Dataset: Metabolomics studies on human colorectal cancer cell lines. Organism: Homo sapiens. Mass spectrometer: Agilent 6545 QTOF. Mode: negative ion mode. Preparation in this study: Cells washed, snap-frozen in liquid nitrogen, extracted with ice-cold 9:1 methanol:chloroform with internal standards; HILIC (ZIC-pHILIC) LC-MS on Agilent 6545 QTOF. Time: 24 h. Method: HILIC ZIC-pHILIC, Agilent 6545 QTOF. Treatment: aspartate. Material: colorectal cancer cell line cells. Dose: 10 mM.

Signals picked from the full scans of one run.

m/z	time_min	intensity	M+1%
417.095	28.37	8.8e3	-
137.936	28.39	4.2e3	-
137.951	28.39	2.2e3	-
274.900	28.41	2.0e3	-
326.052	28.42	2.0e3	-
166.070	28.44	2.4e3	-
122.968	28.44	2.3e3	-
155.962	28.45	7.7e3	-
272.903	28.45	2.6e3	-
138.936	28.47	3.0e3	-
169.098	28.47	2.9e3	-
411.111	28.49	4.9e3	27
96.990	28.53	4.4e3	-
234.939	28.54	5.5e3	-
337.899	28.54	2.1e3	-
436.093	28.54	2.0e3	-
274.899	28.56	2.5e3	-
196.904	28.57	4.6e3	-
189.031	28.65	3.4e3	-
262.144	28.66	2.8e3	-
116.941	28.69	8.3e3	-
61.989	28.69	4.9e3	-
350.859	28.71	9.3e3	29
286.911	28.71	7.5e3	-
267.179	28.71	7.2e3	-
441.124	28.71	6.8e3	-
176.911	28.71	6.1e3	-
181.006	28.71	6.1e3	-
240.179	28.71	5.4e3	-
210.931	28.71	5.4e3	-
268.162	28.71	5.3e3	-
93.047	28.71	5.3e3	-
99.926	28.71	5.2e3	-
414.123	28.71	4.5e3	-
313.929	28.71	4.4e3	-
200.985	28.71	4.3e3	-
350.881	28.71	4.2e3	-
192.927	28.71	3.8e3	-
222.982	28.71	3.4e3	-
138.985	28.71	3.1e3	-
439.975	28.71	3.1e3	-
418.098	28.71	2.7e3	-
313.950	28.71	2.6e3	-
99.938	28.71	2.6e3	-
201.003	28.71	2.2e3	-
221.153	28.71	2.0e3	-
325.538	28.71	2.0e3	-
288.993	28.72	9.5e3	-
223.188	28.72	9.3e3	-
208.934	28.72	8.8e3	-
388.967	28.72	7.3e3	-
293.196	28.72	6.1e3	-
192.911	28.72	5.8e3	-
294.981	28.72	5.6e3	-
131.006	28.72	5.6e3	-
233.020	28.72	5.2e3	-
436.108	28.72	5.1e3	-
188.997	28.72	5.1e3	-
272.979	28.72	5.0e3	-
208.951	28.72	4.5e3	-
199.006	28.72	4.5e3	-
128.997	28.72	4.4e3	-
426.076	28.72	4.2e3	-
545.105	28.72	4.0e3	-
441.148	28.72	3.7e3	-
273.900	28.72	3.7e3	-
92.996	28.72	3.6e3	-
172.008	28.72	3.6e3	-
156.995	28.72	3.4e3	-
322.976	28.72	2.9e3	-
228.990	28.72	2.8e3	-
159.892	28.72	2.6e3	-
240.995	28.72	2.2e3	-
88.989	28.72	2.1e3	-
388.891	28.73	9.0e3	-
466.868	28.73	6.4e3	-
178.993	28.73	3.6e3	-
388.990	28.73	3.4e3	-
466.892	28.73	3.3e3	-
288.907	28.73	3.1e3	-
454.833	28.73	2.8e3	-
488.960	28.73	2.6e3	-
95.992	28.74	8.9e3	-
413.822	28.74	7.9e3	-
77.970	28.74	7.6e3	-
770.794	28.74	7.2e3	57
606.854	28.74	7.2e3	-
478.839	28.74	6.9e3	-
78.968	28.74	6.5e3	-
551.821	28.74	6.1e3	-
594.775	28.74	5.9e3	53
684.821	28.74	5.4e3	-
281.002	28.74	5.2e3	-
318.907	28.74	5.2e3	-
569.837	28.74	4.8e3	-
400.862	28.74	4.8e3	-
855.756	28.74	4.8e3	-
613.839	28.74	4.6e3	-
259.939	28.74	4.1e3	-
769.796	28.74	4.0e3	-
